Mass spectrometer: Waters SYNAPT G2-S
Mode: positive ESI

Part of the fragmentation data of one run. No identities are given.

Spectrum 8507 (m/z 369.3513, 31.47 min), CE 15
-----
1. m/z = 58.024 intensity = 12
2. m/z = 77.954 intensity = 11
3. m/z = 80.963 intensity = 11
4. m/z = 87.073 intensity = 19
5. m/z = 90.051 intensity = 27
6. m/z = 107.089 intensity = 12
7. m/z = 109.099 intensity = 15
8. m/z = 127.152 intensity = 11
9. m/z = 135.119 intensity = 13
10. m/z = 137.926 intensity = 12
11. m/z = 147.118 intensity = 16
12. m/z = 159.120 intensity = 15
13. m/z = 243.217 intensity = 11
14. m/z = 250.967 intensity = 16
15. m/z = 262.940 intensity = 16
16. m/z = 268.262 intensity = 100
17. m/z = 290.768 intensity = 20
18. m/z = 324.322 intensity = 11
19. m/z = 327.075 intensity = 11
20. m/z = 330.137 intensity = 13
21. m/z = 355.410 intensity = 14
22. m/z = 361.069 intensity = 14
-----

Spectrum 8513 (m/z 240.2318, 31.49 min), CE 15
-----
1. m/z = 58.067 intensity = 32
2. m/z = 61.059 intensity = 60
3. m/z = 90.910 intensity = 29
4. m/z = 94.940 intensity = 39
5. m/z = 97.063 intensity = 62
6. m/z = 101.114 intensity = 31
7. m/z = 115.154 intensity = 39
8. m/z = 122.124 intensity = 33
9. m/z = 127.092 intensity = 29
10. m/z = 132.921 intensity = 30
11. m/z = 136.903 intensity = 41
12. m/z = 172.899 intensity = 37
13. m/z = 183.904 intensity = 33
14. m/z = 193.013 intensity = 56
15. m/z = 194.047 intensity = 45
16. m/z = 200.034 intensity = 43
17. m/z = 201.886 intensity = 51
18. m/z = 210.990 intensity = 39
19. m/z = 211.056 intensity = 35
20. m/z = 217.876 intensity = 33
21. m/z = 230.069 intensity = 45
22. m/z = 240.233 intensity = 100
-----

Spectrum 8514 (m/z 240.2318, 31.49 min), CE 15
-----
1. m/z = 81.072 intensity = 38
2. m/z = 95.086 intensity = 31
3. m/z = 128.009 intensity = 16
4. m/z = 147.834 intensity = 29
5. m/z = 163.976 intensity = 16
6. m/z = 166.075 intensity = 31
7. m/z = 168.094 intensity = 51
8. m/z = 170.030 intensity = 16
9. m/z = 171.113 intensity = 11
10. m/z = 184.034 intensity = 28
11. m/z = 184.092 intensity = 19
12. m/z = 185.815 intensity = 18
13. m/z = 191.000 intensity = 24
14. m/z = 213.035 intensity = 13
15. m/z = 215.847 intensity = 12
16. m/z = 240.233 intensity = 100
-----

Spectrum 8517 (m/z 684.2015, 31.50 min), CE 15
-----
1. m/z = 73.048 intensity = 50
2. m/z = 99.948 intensity = 27
3. m/z = 147.064 intensity = 48
4. m/z = 207.032 intensity = 67
5. m/z = 221.082 intensity = 52
6. m/z = 266.997 intensity = 36
7. m/z = 281.053 intensity = 53
8. m/z = 317.206 intensity = 34
9. m/z = 317.215 intensity = 26
10. m/z = 324.990 intensity = 33
11. m/z = 341.013 intensity = 55
12. m/z = 341.021 intensity = 100
13. m/z = 342.017 intensity = 89
14. m/z = 343.016 intensity = 37
15. m/z = 355.072 intensity = 76
16. m/z = 356.072 intensity = 48
17. m/z = 429.084 intensity = 42
18. m/z = 429.093 intensity = 46
19. m/z = 430.086 intensity = 23
20. m/z = 483.562 intensity = 23
21. m/z = 489.723 intensity = 22
22. m/z = 581.702 intensity = 30
-----

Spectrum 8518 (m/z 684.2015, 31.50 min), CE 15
-----
1. m/z = 147.067 intensity = 17
2. m/z = 149.046 intensity = 13
3. m/z = 149.050 intensity = 13
4. m/z = 207.032 intensity = 64
5. m/z = 221.082 intensity = 39
6. m/z = 266.999 intensity = 16
7. m/z = 281.052 intensity = 25
8. m/z = 317.203 intensity = 22
9. m/z = 317.210 intensity = 35
10. m/z = 324.989 intensity = 31
11. m/z = 341.015 intensity = 100
12. m/z = 341.028 intensity = 17
13. m/z = 342.016 intensity = 27
14. m/z = 355.064 intensity = 13
15. m/z = 355.075 intensity = 25
16. m/z = 400.984 intensity = 16
17. m/z = 429.086 intensity = 50
18. m/z = 430.091 intensity = 15
19. m/z = 431.084 intensity = 27
20. m/z = 549.229 intensity = 15
21. m/z = 561.133 intensity = 12
22. m/z = 684.201 intensity = 27
-----

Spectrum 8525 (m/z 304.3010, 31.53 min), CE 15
-----
1. m/z = 91.056 intensity = 64
2. m/z = 123.891 intensity = 12
3. m/z = 131.073 intensity = 34
4. m/z = 148.948 intensity = 11
5. m/z = 149.159 intensity = 66
6. m/z = 159.010 intensity = 11
7. m/z = 166.894 intensity = 18
8. m/z = 174.887 intensity = 36
9. m/z = 179.046 intensity = 15
10. m/z = 185.847 intensity = 13
11. m/z = 211.062 intensity = 15
12. m/z = 212.239 intensity = 15
13. m/z = 213.241 intensity = 12
14. m/z = 227.061 intensity = 15
15. m/z = 231.087 intensity = 21
16. m/z = 239.171 intensity = 26
17. m/z = 275.120 intensity = 26
18. m/z = 275.185 intensity = 25
19. m/z = 292.791 intensity = 18
20. m/z = 299.345 intensity = 12
21. m/z = 304.299 intensity = 100
-----

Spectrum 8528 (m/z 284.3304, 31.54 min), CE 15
-----
1. m/z = 69.023 intensity = 3
2. m/z = 86.091 intensity = 7
3. m/z = 133.064 intensity = 3
4. m/z = 147.849 intensity = 2
5. m/z = 148.076 intensity = 3
6. m/z = 161.058 intensity = 3
7. m/z = 168.076 intensity = 2
8. m/z = 172.932 intensity = 3
9. m/z = 176.896 intensity = 2
10. m/z = 184.031 intensity = 4
11. m/z = 186.129 intensity = 2
12. m/z = 189.091 intensity = 3
13. m/z = 198.040 intensity = 2
14. m/z = 226.019 intensity = 3
15. m/z = 229.029 intensity = 2
16. m/z = 237.143 intensity = 3
17. m/z = 242.937 intensity = 5
18. m/z = 284.330 intensity = 100
-----

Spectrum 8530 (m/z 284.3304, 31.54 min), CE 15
-----
1. m/z = 98.987 intensity = 1
2. m/z = 134.037 intensity = 2
3. m/z = 140.916 intensity = 1
4. m/z = 200.934 intensity = 2
5. m/z = 213.045 intensity = 2
6. m/z = 216.111 intensity = 2
7. m/z = 227.146 intensity = 2
8. m/z = 244.093 intensity = 1
9. m/z = 246.199 intensity = 2
10. m/z = 252.089 intensity = 1
11. m/z = 262.769 intensity = 2
12. m/z = 269.005 intensity = 2
13. m/z = 271.153 intensity = 1
14. m/z = 284.330 intensity = 100
-----

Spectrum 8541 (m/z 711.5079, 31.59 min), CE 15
-----
1. m/z = 151.075 intensity = 55
2. m/z = 153.093 intensity = 52
3. m/z = 175.148 intensity = 34
4. m/z = 183.115 intensity = 23
5. m/z = 245.229 intensity = 27
6. m/z = 266.194 intensity = 21
7. m/z = 364.240 intensity = 22
8. m/z = 400.347 intensity = 22
9. m/z = 412.422 intensity = 26
10. m/z = 430.038 intensity = 27
11. m/z = 453.251 intensity = 26
12. m/z = 474.220 intensity = 21
13. m/z = 477.266 intensity = 34
14. m/z = 493.435 intensity = 29
15. m/z = 525.505 intensity = 29
16. m/z = 528.609 intensity = 29
17. m/z = 576.952 intensity = 25
18. m/z = 586.427 intensity = 23
19. m/z = 649.140 intensity = 22
20. m/z = 693.575 intensity = 22
21. m/z = 708.079 intensity = 28
22. m/z = 711.505 intensity = 100
-----

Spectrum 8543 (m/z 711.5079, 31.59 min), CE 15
-----
1. m/z = 135.083 intensity = 25
2. m/z = 147.117 intensity = 18
3. m/z = 149.135 intensity = 67
4. m/z = 155.095 intensity = 20
5. m/z = 191.103 intensity = 22
6. m/z = 207.169 intensity = 28
7. m/z = 220.140 intensity = 22
8. m/z = 241.163 intensity = 22
9. m/z = 272.177 intensity = 22
10. m/z = 343.220 intensity = 22
11. m/z = 346.271 intensity = 36
12. m/z = 432.305 intensity = 18
13. m/z = 440.313 intensity = 23
14. m/z = 457.365 intensity = 19
15. m/z = 485.409 intensity = 31
16. m/z = 507.836 intensity = 18
17. m/z = 594.022 intensity = 20
18. m/z = 676.579 intensity = 27
19. m/z = 677.250 intensity = 19
20. m/z = 677.433 intensity = 19
21. m/z = 693.579 intensity = 30
22. m/z = 711.517 intensity = 100
-----

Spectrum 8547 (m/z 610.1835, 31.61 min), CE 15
-----
1. m/z = 73.046 intensity = 13
2. m/z = 147.066 intensity = 30
3. m/z = 148.064 intensity = 6
4. m/z = 221.083 intensity = 33
5. m/z = 222.083 intensity = 14
6. m/z = 250.971 intensity = 8
7. m/z = 266.999 intensity = 100
8. m/z = 267.998 intensity = 33
9. m/z = 281.046 intensity = 18
10. m/z = 281.053 intensity = 36
11. m/z = 282.043 intensity = 6
12. m/z = 282.052 intensity = 24
13. m/z = 283.262 intensity = 7
14. m/z = 355.069 intensity = 84
15. m/z = 356.070 intensity = 28
16. m/z = 357.072 intensity = 12
17. m/z = 358.066 intensity = 12
18. m/z = 400.977 intensity = 10
19. m/z = 400.988 intensity = 16
20. m/z = 402.978 intensity = 7
21. m/z = 417.031 intensity = 9
22. m/z = 578.354 intensity = 6
-----

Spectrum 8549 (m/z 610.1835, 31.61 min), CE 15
-----
1. m/z = 147.069 intensity = 9
2. m/z = 207.039 intensity = 7
3. m/z = 221.085 intensity = 37
4. m/z = 222.090 intensity = 11
5. m/z = 250.970 intensity = 8
6. m/z = 265.018 intensity = 12
7. m/z = 266.990 intensity = 12
8. m/z = 266.999 intensity = 45
9. m/z = 267.997 intensity = 23
10. m/z = 268.006 intensity = 10
11. m/z = 268.992 intensity = 8
12. m/z = 281.050 intensity = 87
13. m/z = 282.047 intensity = 11
14. m/z = 326.965 intensity = 15
15. m/z = 355.069 intensity = 100
16. m/z = 356.073 intensity = 39
17. m/z = 358.076 intensity = 7
18. m/z = 369.420 intensity = 7
19. m/z = 384.951 intensity = 7
20. m/z = 400.982 intensity = 13
21. m/z = 401.991 intensity = 13
22. m/z = 402.984 intensity = 14
-----

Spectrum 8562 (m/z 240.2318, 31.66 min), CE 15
-----
1. m/z = 51.044 intensity = 45
2. m/z = 71.097 intensity = 53
3. m/z = 79.874 intensity = 59
4. m/z = 89.877 intensity = 54
5. m/z = 103.958 intensity = 88
6. m/z = 104.109 intensity = 49
7. m/z = 105.951 intensity = 51
8. m/z = 108.932 intensity = 53
9. m/z = 126.055 intensity = 51
10. m/z = 132.934 intensity = 52
11. m/z = 134.161 intensity = 49
12. m/z = 138.152 intensity = 42
13. m/z = 147.046 intensity = 68
14. m/z = 153.096 intensity = 65
15. m/z = 153.114 intensity = 44
16. m/z = 183.205 intensity = 60
17. m/z = 196.978 intensity = 56
18. m/z = 209.067 intensity = 44
19. m/z = 222.889 intensity = 100
20. m/z = 223.202 intensity = 88
21. m/z = 225.786 intensity = 81
22. m/z = 240.228 intensity = 91
-----

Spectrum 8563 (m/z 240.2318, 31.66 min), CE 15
-----
1. m/z = 66.080 intensity = 50
2. m/z = 95.087 intensity = 32
3. m/z = 131.983 intensity = 33
4. m/z = 141.073 intensity = 26
5. m/z = 172.111 intensity = 24
6. m/z = 184.033 intensity = 21
7. m/z = 186.230 intensity = 35
8. m/z = 187.058 intensity = 26
9. m/z = 223.064 intensity = 100
10. m/z = 224.087 intensity = 23
11. m/z = 226.082 intensity = 29
12. m/z = 240.235 intensity = 94
-----

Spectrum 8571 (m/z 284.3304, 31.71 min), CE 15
-----
1. m/z = 75.062 intensity = 5
2. m/z = 81.070 intensity = 2
3. m/z = 98.985 intensity = 2
4. m/z = 107.083 intensity = 3
5. m/z = 107.087 intensity = 2
6. m/z = 171.109 intensity = 3
7. m/z = 185.035 intensity = 3
8. m/z = 199.158 intensity = 2
9. m/z = 202.101 intensity = 2
10. m/z = 204.110 intensity = 2
11. m/z = 213.035 intensity = 5
12. m/z = 227.031 intensity = 3
13. m/z = 240.229 intensity = 4
14. m/z = 246.298 intensity = 2
15. m/z = 253.058 intensity = 5
16. m/z = 255.840 intensity = 3
17. m/z = 258.196 intensity = 3
18. m/z = 267.088 intensity = 5
19. m/z = 268.146 intensity = 2
20. m/z = 270.082 intensity = 4
21. m/z = 276.844 intensity = 2
22. m/z = 284.332 intensity = 100
-----

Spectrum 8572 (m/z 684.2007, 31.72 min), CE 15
-----
1. m/z = 73.048 intensity = 23
2. m/z = 147.066 intensity = 61
3. m/z = 207.035 intensity = 69
4. m/z = 221.079 intensity = 14
5. m/z = 221.085 intensity = 62
6. m/z = 266.996 intensity = 21
7. m/z = 281.047 intensity = 28
8. m/z = 281.053 intensity = 14
9. m/z = 283.049 intensity = 15
10. m/z = 317.206 intensity = 16
11. m/z = 339.989 intensity = 24
12. m/z = 341.018 intensity = 86
13. m/z = 342.017 intensity = 35
14. m/z = 343.015 intensity = 31
15. m/z = 355.071 intensity = 38
16. m/z = 357.065 intensity = 24
17. m/z = 404.673 intensity = 12
18. m/z = 410.335 intensity = 15
19. m/z = 429.086 intensity = 100
20. m/z = 430.090 intensity = 12
21. m/z = 430.101 intensity = 13
22. m/z = 684.211 intensity = 12
-----

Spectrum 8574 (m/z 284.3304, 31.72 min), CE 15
-----
1. m/z = 95.061 intensity = 1
2. m/z = 104.065 intensity = 4
3. m/z = 105.035 intensity = 2
4. m/z = 105.068 intensity = 2
5. m/z = 105.073 intensity = 1
6. m/z = 109.067 intensity = 3
7. m/z = 119.073 intensity = 2
8. m/z = 133.103 intensity = 3
9. m/z = 135.100 intensity = 2
10. m/z = 143.084 intensity = 2
11. m/z = 148.065 intensity = 2
12. m/z = 164.982 intensity = 2
13. m/z = 172.169 intensity = 2
14. m/z = 176.960 intensity = 1
15. m/z = 187.096 intensity = 2
16. m/z = 192.093 intensity = 3
17. m/z = 198.103 intensity = 2
18. m/z = 225.040 intensity = 4
19. m/z = 226.218 intensity = 1
20. m/z = 253.065 intensity = 2
21. m/z = 253.120 intensity = 3
22. m/z = 284.331 intensity = 100
-----

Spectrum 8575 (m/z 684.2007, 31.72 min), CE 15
-----
1. m/z = 73.048 intensity = 23
2. m/z = 147.063 intensity = 21
3. m/z = 207.033 intensity = 33
4. m/z = 221.084 intensity = 62
5. m/z = 222.082 intensity = 12
6. m/z = 266.994 intensity = 14
7. m/z = 267.003 intensity = 12
8. m/z = 267.999 intensity = 13
9. m/z = 268.014 intensity = 12
10. m/z = 281.053 intensity = 16
11. m/z = 317.202 intensity = 10
12. m/z = 317.217 intensity = 10
13. m/z = 319.230 intensity = 12
14. m/z = 324.990 intensity = 13
15. m/z = 341.018 intensity = 100
16. m/z = 342.021 intensity = 16
17. m/z = 343.017 intensity = 9
18. m/z = 355.069 intensity = 36
19. m/z = 383.311 intensity = 10
20. m/z = 429.091 intensity = 43
21. m/z = 431.083 intensity = 17
22. m/z = 684.203 intensity = 8
-----

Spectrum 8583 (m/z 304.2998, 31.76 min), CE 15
-----
1. m/z = 60.012 intensity = 24
2. m/z = 60.886 intensity = 30
3. m/z = 81.044 intensity = 46
4. m/z = 90.097 intensity = 42
5. m/z = 121.037 intensity = 26
6. m/z = 131.086 intensity = 22
7. m/z = 151.874 intensity = 58
8. m/z = 152.901 intensity = 34
9. m/z = 155.911 intensity = 100
10. m/z = 160.895 intensity = 40
11. m/z = 166.078 intensity = 25
12. m/z = 170.943 intensity = 21
13. m/z = 174.871 intensity = 30
14. m/z = 181.892 intensity = 20
15. m/z = 190.051 intensity = 22
16. m/z = 212.235 intensity = 29
17. m/z = 212.879 intensity = 33
18. m/z = 218.231 intensity = 47
19. m/z = 276.953 intensity = 23
20. m/z = 278.906 intensity = 22
21. m/z = 290.868 intensity = 25
22. m/z = 301.908 intensity = 22
-----

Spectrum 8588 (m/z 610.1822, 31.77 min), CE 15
-----
1. m/z = 73.047 intensity = 16
2. m/z = 147.064 intensity = 10
3. m/z = 147.069 intensity = 21
4. m/z = 221.078 intensity = 8
5. m/z = 221.089 intensity = 25
6. m/z = 250.966 intensity = 10
7. m/z = 265.018 intensity = 13
8. m/z = 266.992 intensity = 10
9. m/z = 266.999 intensity = 42
10. m/z = 268.002 intensity = 10
11. m/z = 268.999 intensity = 11
12. m/z = 281.052 intensity = 45
13. m/z = 282.051 intensity = 9
14. m/z = 285.002 intensity = 8
15. m/z = 326.965 intensity = 15
16. m/z = 341.021 intensity = 6
17. m/z = 355.070 intensity = 100
18. m/z = 356.071 intensity = 18
19. m/z = 357.066 intensity = 13
20. m/z = 400.986 intensity = 25
21. m/z = 401.988 intensity = 8
22. m/z = 593.987 intensity = 7
-----

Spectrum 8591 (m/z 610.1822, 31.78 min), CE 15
-----
1. m/z = 73.047 intensity = 20
2. m/z = 147.066 intensity = 25
3. m/z = 149.043 intensity = 33
4. m/z = 209.014 intensity = 11
5. m/z = 221.081 intensity = 26
6. m/z = 221.088 intensity = 22
7. m/z = 222.085 intensity = 22
8. m/z = 266.999 intensity = 93
9. m/z = 267.999 intensity = 51
10. m/z = 268.978 intensity = 13
11. m/z = 281.051 intensity = 89
12. m/z = 285.008 intensity = 11
13. m/z = 326.962 intensity = 12
14. m/z = 355.065 intensity = 65
15. m/z = 355.073 intensity = 100
16. m/z = 356.068 intensity = 36
17. m/z = 357.067 intensity = 20
18. m/z = 358.065 intensity = 15
19. m/z = 400.982 intensity = 30
20. m/z = 401.983 intensity = 28
21. m/z = 402.986 intensity = 14
22. m/z = 610.184 intensity = 16
-----

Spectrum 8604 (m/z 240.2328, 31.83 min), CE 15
-----
1. m/z = 68.986 intensity = 22
2. m/z = 69.057 intensity = 21
3. m/z = 74.996 intensity = 14
4. m/z = 77.006 intensity = 15
5. m/z = 81.948 intensity = 16
6. m/z = 91.053 intensity = 14
7. m/z = 99.014 intensity = 18
8. m/z = 121.142 intensity = 13
9. m/z = 128.065 intensity = 16
10. m/z = 144.176 intensity = 14
11. m/z = 151.124 intensity = 24
12. m/z = 152.944 intensity = 18
13. m/z = 164.036 intensity = 15
14. m/z = 172.003 intensity = 15
15. m/z = 182.084 intensity = 55
16. m/z = 183.163 intensity = 20
17. m/z = 194.089 intensity = 16
18. m/z = 215.762 intensity = 20
19. m/z = 224.261 intensity = 29
20. m/z = 226.039 intensity = 15
21. m/z = 231.121 intensity = 16
22. m/z = 240.231 intensity = 100
-----

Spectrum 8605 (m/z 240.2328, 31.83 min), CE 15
-----
1. m/z = 85.064 intensity = 34
2. m/z = 106.071 intensity = 23
3. m/z = 107.081 intensity = 67
4. m/z = 109.100 intensity = 64
5. m/z = 141.072 intensity = 70
6. m/z = 166.100 intensity = 22
7. m/z = 167.071 intensity = 50
8. m/z = 177.068 intensity = 70
9. m/z = 181.088 intensity = 25
10. m/z = 185.993 intensity = 50
11. m/z = 192.002 intensity = 29
12. m/z = 192.139 intensity = 44
13. m/z = 194.966 intensity = 28
14. m/z = 197.046 intensity = 20
15. m/z = 205.040 intensity = 22
16. m/z = 230.817 intensity = 58
17. m/z = 240.235 intensity = 100
-----

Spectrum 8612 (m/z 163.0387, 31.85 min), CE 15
-----
1. m/z = 77.039 intensity = 67
2. m/z = 87.071 intensity = 39
3. m/z = 92.024 intensity = 49
4. m/z = 105.033 intensity = 63
5. m/z = 116.005 intensity = 53
6. m/z = 117.059 intensity = 47
7. m/z = 125.982 intensity = 37
8. m/z = 129.946 intensity = 96
9. m/z = 132.058 intensity = 49
10. m/z = 134.035 intensity = 39
11. m/z = 135.039 intensity = 41
12. m/z = 136.046 intensity = 39
13. m/z = 163.041 intensity = 100
-----

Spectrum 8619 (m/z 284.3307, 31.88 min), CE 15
-----
1. m/z = 96.921 intensity = 2
2. m/z = 107.854 intensity = 2
3. m/z = 119.085 intensity = 2
4. m/z = 134.103 intensity = 3
5. m/z = 135.097 intensity = 2
6. m/z = 135.118 intensity = 4
7. m/z = 139.043 intensity = 3
8. m/z = 159.092 intensity = 2
9. m/z = 189.083 intensity = 2
10. m/z = 201.043 intensity = 2
11. m/z = 213.038 intensity = 1
12. m/z = 213.824 intensity = 2
13. m/z = 223.064 intensity = 1
14. m/z = 225.036 intensity = 1
15. m/z = 239.962 intensity = 2
16. m/z = 241.033 intensity = 2
17. m/z = 241.193 intensity = 3
18. m/z = 245.215 intensity = 1
19. m/z = 255.921 intensity = 2
20. m/z = 260.180 intensity = 3
21. m/z = 281.339 intensity = 4
22. m/z = 284.331 intensity = 100
-----

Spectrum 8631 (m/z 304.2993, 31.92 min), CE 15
-----
1. m/z = 59.079 intensity = 42
2. m/z = 68.056 intensity = 39
3. m/z = 73.065 intensity = 43
4. m/z = 107.999 intensity = 76
5. m/z = 136.996 intensity = 51
6. m/z = 187.075 intensity = 100
7. m/z = 187.227 intensity = 43
8. m/z = 189.812 intensity = 79
9. m/z = 194.113 intensity = 45
10. m/z = 202.097 intensity = 42
11. m/z = 212.137 intensity = 71
12. m/z = 216.921 intensity = 53
13. m/z = 219.144 intensity = 47
14. m/z = 223.010 intensity = 42
15. m/z = 226.858 intensity = 57
16. m/z = 241.239 intensity = 74
17. m/z = 266.863 intensity = 63
18. m/z = 270.153 intensity = 50
19. m/z = 273.175 intensity = 39
20. m/z = 283.048 intensity = 39
21. m/z = 292.014 intensity = 53
22. m/z = 300.670 intensity = 74
-----

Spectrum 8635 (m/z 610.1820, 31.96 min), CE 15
-----
1. m/z = 147.067 intensity = 22
2. m/z = 149.047 intensity = 28
3. m/z = 221.081 intensity = 16
4. m/z = 221.088 intensity = 48
5. m/z = 222.083 intensity = 9
6. m/z = 250.965 intensity = 11
7. m/z = 265.017 intensity = 11
8. m/z = 266.999 intensity = 68
9. m/z = 267.997 intensity = 14
10. m/z = 269.001 intensity = 16
11. m/z = 281.050 intensity = 31
12. m/z = 355.068 intensity = 100
13. m/z = 356.065 intensity = 16
14. m/z = 356.074 intensity = 10
15. m/z = 357.064 intensity = 24
16. m/z = 395.062 intensity = 10
17. m/z = 400.981 intensity = 10
18. m/z = 400.990 intensity = 18
19. m/z = 401.985 intensity = 10
20. m/z = 415.034 intensity = 15
21. m/z = 575.894 intensity = 9
22. m/z = 610.177 intensity = 9
-----

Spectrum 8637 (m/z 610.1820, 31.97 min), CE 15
-----
1. m/z = 70.072 intensity = 11
2. m/z = 147.066 intensity = 35
3. m/z = 207.030 intensity = 11
4. m/z = 221.086 intensity = 67
5. m/z = 222.088 intensity = 23
6. m/z = 227.126 intensity = 9
7. m/z = 266.993 intensity = 21
8. m/z = 267.000 intensity = 41
9. m/z = 267.991 intensity = 10
10. m/z = 268.000 intensity = 11
11. m/z = 281.050 intensity = 33
12. m/z = 282.050 intensity = 28
13. m/z = 283.046 intensity = 16
14. m/z = 355.070 intensity = 100
15. m/z = 356.067 intensity = 42
16. m/z = 357.059 intensity = 12
17. m/z = 357.069 intensity = 20
18. m/z = 358.068 intensity = 9
19. m/z = 400.982 intensity = 27
20. m/z = 402.984 intensity = 23
21. m/z = 415.040 intensity = 9
22. m/z = 539.231 intensity = 10
-----

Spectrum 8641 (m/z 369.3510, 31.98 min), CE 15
-----
1. m/z = 81.069 intensity = 33
2. m/z = 106.929 intensity = 19
3. m/z = 121.100 intensity = 36
4. m/z = 131.088 intensity = 29
5. m/z = 147.115 intensity = 32
6. m/z = 147.120 intensity = 37
7. m/z = 161.134 intensity = 23
8. m/z = 162.134 intensity = 36
9. m/z = 189.166 intensity = 35
10. m/z = 209.114 intensity = 21
11. m/z = 218.099 intensity = 22
12. m/z = 228.137 intensity = 32
13. m/z = 243.221 intensity = 25
14. m/z = 265.144 intensity = 25
15. m/z = 268.258 intensity = 24
16. m/z = 268.265 intensity = 100
17. m/z = 273.263 intensity = 27
18. m/z = 311.155 intensity = 23
19. m/z = 314.067 intensity = 31
20. m/z = 339.994 intensity = 21
21. m/z = 367.253 intensity = 24
22. m/z = 369.355 intensity = 93
-----

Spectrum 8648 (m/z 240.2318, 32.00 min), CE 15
-----
1. m/z = 51.047 intensity = 49
2. m/z = 54.989 intensity = 86
3. m/z = 99.902 intensity = 86
4. m/z = 106.847 intensity = 57
5. m/z = 115.053 intensity = 73
6. m/z = 119.032 intensity = 68
7. m/z = 133.101 intensity = 76
8. m/z = 137.834 intensity = 51
9. m/z = 139.084 intensity = 51
10. m/z = 139.179 intensity = 100
11. m/z = 146.069 intensity = 63
12. m/z = 161.847 intensity = 65
13. m/z = 164.053 intensity = 47
14. m/z = 168.084 intensity = 49
15. m/z = 170.800 intensity = 49
16. m/z = 223.058 intensity = 67
17. m/z = 224.280 intensity = 86
18. m/z = 225.865 intensity = 95
19. m/z = 227.873 intensity = 57
20. m/z = 231.972 intensity = 57
21. m/z = 234.259 intensity = 81
22. m/z = 240.231 intensity = 56
-----
